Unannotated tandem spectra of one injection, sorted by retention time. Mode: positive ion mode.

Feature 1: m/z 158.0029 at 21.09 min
125.0026 <999>
97.0081 <339>
106.9922 <176>
114.1249 <39>
53.0210 <33>
69.0952 <33>

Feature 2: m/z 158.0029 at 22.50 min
125.0027 <999>
97.0082 <303>
106.9923 <196>
151.0881 <39>
114.0533 <36>

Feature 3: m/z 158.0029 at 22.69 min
125.0028 <999>
97.0080 <392>
106.9925 <145>
153.1498 <38>
54.0196 <33>

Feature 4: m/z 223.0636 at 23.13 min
223.0636 <999>
92.0520 <322>
92.0097 <297>
170.8430 <290>
55.9148 <247>

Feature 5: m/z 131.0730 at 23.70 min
131.0731 <999>
125.9612 <680>
97.0100 <458>
107.9506 <218>
71.9301 <199>
88.0050 <159>
90.9483 <71>
115.9639 <68>
106.0152 <60>
113.9645 <58>

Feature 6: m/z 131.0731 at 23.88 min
125.9611 <999>
131.0732 <770>
107.9508 <482>
97.0100 <322>
88.0049 <171>
71.9301 <166>
89.9405 <116>
115.9649 <86>
107.9446 <77>
108.9589 <66>

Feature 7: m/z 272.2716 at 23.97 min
241.2354 <999>
255.2512 <134>
240.2321 <90>
57.0709 <36>
184.1776 <33>
72.0816 <30>
95.0861 <19>
58.0661 <18>
183.1739 <16>
71.0862 <16>

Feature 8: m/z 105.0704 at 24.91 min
105.0704 <999>
79.0550 <165>
103.0549 <103>
95.0496 <79>
92.0112 <56>
75.9329 <46>
53.0393 <44>

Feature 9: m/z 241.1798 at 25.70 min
200.2373 <999>
241.1799 <258>
141.1275 <256>
71.0865 <243>
57.0708 <215>
181.1599 <90>
197.7816 <73>
55.0361 <53>

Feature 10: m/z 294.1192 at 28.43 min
181.9939 <999>
135.9886 <898>
163.9829 <169>
71.0863 <142>
57.0708 <116>
136.9727 <91>
287.3454 <67>
61.9008 <49>
77.0682 <49>

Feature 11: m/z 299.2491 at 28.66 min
268.2633 <999>
282.2789 <127>
72.0816 <40>
71.0864 <33>
57.0709 <29>
95.0861 <24>
85.1018 <23>
211.2055 <20>
109.1016 <17>
58.0662 <16>

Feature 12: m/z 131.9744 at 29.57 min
90.9038 <999>
97.0100 <818>
86.0972 <550>
121.9664 <417>
62.9300 <354>
88.0050 <350>
98.0077 <302>
126.9247 <289>
122.0193 <213>
106.0153 <204>

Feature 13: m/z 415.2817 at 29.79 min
415.2809 <999>
119.0858 <153>
384.9558 <74>
242.8455 <73>
224.9191 <72>
146.1622 <71>
170.8409 <70>
85.0891 <62>

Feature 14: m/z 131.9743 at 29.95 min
97.0101 <999>
90.9039 <729>
86.0971 <617>
62.9300 <398>
98.0079 <392>
121.9662 <352>
88.0047 <335>
106.0152 <328>
126.9242 <208>
108.9145 <169>

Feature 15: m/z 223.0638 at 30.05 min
223.0628 <999>
91.0578 <232>
145.0646 <216>
167.1549 <181>
75.9108 <170>
92.9817 <156>
92.9522 <152>

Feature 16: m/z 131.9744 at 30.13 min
97.0100 <999>
90.9038 <595>
98.0078 <508>
86.0971 <468>
121.9663 <373>
106.0153 <303>
62.9299 <278>
88.0048 <234>
126.9247 <200>
115.9645 <175>

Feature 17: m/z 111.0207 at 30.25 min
97.0100 <999>
88.0048 <401>
111.0208 <280>
106.0152 <256>
78.9951 <152>
87.0046 <83>
69.0707 <71>
69.9346 <41>
78.9994 <41>
55.0551 <40>

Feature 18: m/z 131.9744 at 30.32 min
97.0100 <999>
90.9038 <957>
86.0971 <527>
88.0048 <485>
98.0077 <462>
121.9665 <400>
62.9300 <340>
106.0151 <291>
126.9244 <240>
108.9142 <176>

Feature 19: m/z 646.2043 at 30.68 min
629.1772 <999>
391.0363 <787>
89.0604 <574>
133.0858 <344>
479.0923 <142>
435.0630 <134>
409.0454 <118>
646.2086 <114>
170.8404 <77>
435.3885 <68>

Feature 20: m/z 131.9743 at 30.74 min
97.0100 <999>
90.9038 <522>
86.0970 <383>
88.0047 <368>
98.0077 <338>
121.9663 <327>
62.9300 <295>
115.9644 <237>
106.0150 <196>
122.0194 <185>

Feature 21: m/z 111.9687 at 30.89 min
98.0077 <999>
89.0026 <572>
88.9530 <437>
106.9635 <341>
70.9426 <260>
107.0129 <249>
97.0100 <139>
111.9684 <95>
75.9122 <67>
107.0012 <64>

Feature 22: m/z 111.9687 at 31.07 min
98.0077 <999>
88.9530 <426>
89.0025 <354>
106.9633 <320>
70.9425 <283>
107.0131 <209>
97.0103 <72>
75.9110 <67>
111.9692 <63>
92.0110 <60>

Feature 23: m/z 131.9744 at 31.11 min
97.0100 <999>
90.9039 <610>
86.0970 <434>
88.0048 <277>
62.9300 <268>
98.0077 <248>
106.0150 <221>
121.9665 <216>
115.9647 <169>
126.9247 <154>

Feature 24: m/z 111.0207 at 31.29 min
97.0100 <999>
88.0049 <400>
111.0210 <198>
106.0152 <190>
78.9953 <126>
87.0047 <59>
69.9345 <45>
96.0099 <37>
78.9994 <22>
55.0552 <21>

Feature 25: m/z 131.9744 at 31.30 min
97.0100 <999>
90.9039 <589>
88.0049 <391>
86.0972 <366>
121.9665 <324>
98.0078 <324>
106.0153 <242>
62.9299 <202>
115.9644 <180>
126.9245 <164>

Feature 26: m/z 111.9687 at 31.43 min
98.0078 <999>
88.9530 <491>
89.0025 <429>
70.9426 <338>
106.9633 <326>
107.0128 <249>
97.0099 <121>
111.9691 <58>

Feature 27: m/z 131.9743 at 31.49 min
97.0100 <999>
90.9038 <629>
86.0970 <376>
98.0076 <306>
106.0152 <296>
121.9664 <281>
88.0047 <245>
62.9300 <191>
126.9246 <181>
115.9644 <173>

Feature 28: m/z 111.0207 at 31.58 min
97.0100 <999>
88.0048 <397>
106.0152 <236>
111.0210 <156>
78.9951 <113>
87.0046 <88>
96.0098 <30>
69.9346 <25>
78.9994 <23>
55.0552 <23>

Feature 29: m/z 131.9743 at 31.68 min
97.0101 <999>
90.9038 <522>
88.0049 <428>
86.0971 <417>
98.0079 <336>
121.9665 <275>
62.9300 <195>
106.0150 <190>
115.9642 <179>
126.9245 <143>

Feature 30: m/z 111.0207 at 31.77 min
97.0100 <999>
88.0048 <407>
106.0152 <162>
111.0209 <146>
78.9952 <91>
87.0046 <73>
69.0706 <32>
55.0552 <30>
78.9994 <23>
69.9346 <23>

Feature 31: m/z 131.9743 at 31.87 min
97.0100 <999>
90.9039 <479>
121.9663 <418>
86.0971 <380>
98.0077 <370>
62.9299 <329>
88.0050 <327>
106.0152 <212>
122.0196 <196>
115.9642 <178>

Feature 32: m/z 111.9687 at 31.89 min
98.0077 <999>
88.9531 <435>
89.0026 <429>
70.9426 <300>
106.9634 <280>
107.0129 <181>
97.0100 <137>
111.9683 <62>
75.9138 <57>
73.0695 <41>

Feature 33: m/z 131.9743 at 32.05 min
97.0100 <999>
90.9038 <386>
98.0077 <330>
86.0970 <309>
106.0153 <287>
88.0049 <272>
121.9663 <207>
62.9300 <166>
115.9645 <148>
126.9247 <124>

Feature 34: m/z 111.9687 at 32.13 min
98.0077 <999>
89.0025 <398>
70.9426 <369>
88.9530 <367>
106.9633 <326>
107.0128 <256>
97.0100 <105>
79.9973 <65>
111.9687 <57>
67.0527 <34>

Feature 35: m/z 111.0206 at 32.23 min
97.0100 <999>
88.0048 <431>
106.0152 <176>
111.0210 <167>
78.9953 <84>
87.0045 <72>
69.0707 <43>
55.0551 <37>
96.0097 <23>
78.9995 <18>

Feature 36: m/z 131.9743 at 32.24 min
97.0100 <999>
98.0078 <403>
90.9038 <399>
86.0970 <394>
88.0048 <372>
106.0150 <275>
121.9664 <248>
62.9298 <189>
115.9642 <162>
89.0025 <109>

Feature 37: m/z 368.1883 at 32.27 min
327.1613 <999>
309.1512 <579>
307.1334 <331>
325.1465 <186>
345.1731 <116>
305.1205 <69>
289.2457 <69>
301.1330 <68>
170.9156 <67>
314.8168 <63>

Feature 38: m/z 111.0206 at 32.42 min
97.0100 <999>
88.0048 <406>
106.0152 <192>
111.0209 <187>
78.9952 <112>
87.0047 <49>
69.0708 <34>
55.0551 <30>
69.9347 <28>
96.0098 <19>

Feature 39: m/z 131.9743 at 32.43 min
97.0101 <999>
90.9038 <643>
86.0971 <634>
121.9663 <461>
88.0049 <459>
98.0079 <424>
62.9300 <361>
106.0153 <206>
115.9646 <194>
126.9246 <180>

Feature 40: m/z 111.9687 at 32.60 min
98.0077 <999>
89.0024 <427>
88.9530 <414>
106.9633 <256>
70.9425 <217>
107.0128 <171>
97.0101 <98>
88.0047 <75>
111.9687 <59>
97.9707 <41>

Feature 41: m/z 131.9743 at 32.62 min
97.0100 <999>
98.0077 <359>
90.9039 <347>
86.0971 <331>
88.0049 <314>
121.9664 <241>
62.9299 <213>
115.9643 <171>
106.0153 <161>
89.0025 <88>

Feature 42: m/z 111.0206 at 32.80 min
97.0100 <999>
88.0049 <476>
106.0151 <207>
111.0210 <189>
78.9951 <106>
87.0046 <63>
78.9997 <31>
69.9348 <30>
96.0099 <28>
69.0708 <24>

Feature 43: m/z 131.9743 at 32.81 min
97.0100 <999>
98.0077 <480>
90.9039 <384>
86.0971 <380>
106.0151 <315>
88.0049 <308>
121.9664 <266>
62.9300 <192>
115.9643 <183>
126.9246 <110>

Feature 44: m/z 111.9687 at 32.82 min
98.0077 <999>
89.0025 <415>
88.9531 <334>
106.9632 <288>
70.9426 <252>
107.0126 <205>
97.0097 <54>
75.0768 <32>

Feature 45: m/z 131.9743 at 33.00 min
97.0100 <999>
98.0077 <402>
86.0970 <368>
88.0049 <321>
90.9038 <288>
106.0151 <247>
121.9662 <214>
62.9300 <199>
115.9643 <160>
89.0027 <155>

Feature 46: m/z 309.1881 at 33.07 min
167.0889 <999>
309.1884 <191>
97.0112 <188>
111.0267 <164>
273.1657 <70>
170.8453 <57>
254.8087 <57>
291.1753 <52>
163.9432 <49>

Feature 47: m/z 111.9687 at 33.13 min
98.0078 <999>
89.0024 <383>
88.9531 <288>
70.9427 <259>
106.9631 <240>
107.0129 <199>
97.0100 <122>
111.9687 <59>
88.0047 <48>
90.9483 <34>

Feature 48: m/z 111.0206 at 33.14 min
97.0100 <999>
88.0048 <441>
106.0152 <219>
111.0209 <125>
78.9953 <80>
87.0047 <48>
69.0707 <39>
96.0098 <38>
69.9344 <24>
78.9994 <20>

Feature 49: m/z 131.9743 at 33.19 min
97.0100 <999>
90.9038 <733>
86.0971 <564>
121.9663 <399>
88.0048 <358>
62.9300 <344>
98.0077 <320>
106.0152 <261>
89.0026 <198>
126.9244 <194>

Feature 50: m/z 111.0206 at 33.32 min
97.0100 <999>
88.0049 <493>
106.0152 <227>
111.0209 <161>
78.9951 <120>
87.0047 <45>
69.0707 <42>
78.9998 <37>
96.0097 <31>
55.0552 <29>

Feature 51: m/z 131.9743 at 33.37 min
97.0100 <999>
90.9038 <595>
86.0970 <588>
121.9665 <411>
88.0050 <343>
98.0078 <339>
62.9299 <319>
106.0155 <246>
126.9246 <229>
115.9645 <165>

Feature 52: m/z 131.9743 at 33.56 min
97.0100 <999>
88.0049 <543>
86.0971 <532>
90.9038 <466>
98.0079 <379>
121.9665 <321>
62.9299 <294>
115.9645 <210>
126.9246 <124>
106.0153 <122>

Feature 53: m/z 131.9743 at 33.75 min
97.0100 <999>
86.0971 <533>
98.0077 <501>
88.0049 <476>
90.9038 <335>
121.9664 <314>
62.9299 <285>
106.0152 <236>
115.9645 <176>
89.0026 <118>

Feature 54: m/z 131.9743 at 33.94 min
97.0100 <999>
90.9038 <455>
86.0970 <415>
88.0048 <396>
98.0077 <378>
121.9664 <366>
62.9299 <305>
106.0151 <252>
115.9642 <171>
89.0024 <155>

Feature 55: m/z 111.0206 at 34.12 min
97.0100 <999>
88.0049 <487>
106.0151 <196>
111.0210 <120>
69.0708 <109>
78.9951 <82>
87.0046 <81>
55.0552 <40>
69.9344 <27>
78.9997 <23>

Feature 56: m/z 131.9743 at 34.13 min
97.0100 <999>
86.0972 <517>
98.0077 <366>
121.9663 <332>
88.0048 <313>
90.9040 <290>
62.9300 <267>
106.0151 <244>
89.0025 <176>
115.9646 <137>

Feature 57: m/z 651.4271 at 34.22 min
335.1666 <999>
353.1772 <915>
333.1508 <156>
255.0671 <71>
89.0607 <56>
351.1624 <55>
133.0859 <46>
331.1351 <40>
175.8888 <40>
177.1127 <35>

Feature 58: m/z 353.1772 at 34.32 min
335.1667 <999>
353.1769 <567>
333.1514 <200>
331.1364 <126>
255.0679 <97>
237.0564 <57>
351.1625 <56>
170.8507 <54>
90.9480 <40>
72.0817 <36>

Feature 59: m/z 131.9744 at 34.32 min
97.0100 <999>
88.0049 <451>
86.0971 <437>
90.9039 <328>
98.0077 <290>
62.9299 <259>
121.9664 <250>
89.0028 <175>
115.9643 <173>
106.0152 <129>

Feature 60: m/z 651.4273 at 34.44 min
353.1771 <999>
335.1665 <837>
333.1511 <146>
336.1706 <81>
354.1818 <60>
351.1628 <56>
331.1351 <52>
259.0629 <48>
357.1739 <47>
408.8883 <32>

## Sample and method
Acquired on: Q Exactive
Run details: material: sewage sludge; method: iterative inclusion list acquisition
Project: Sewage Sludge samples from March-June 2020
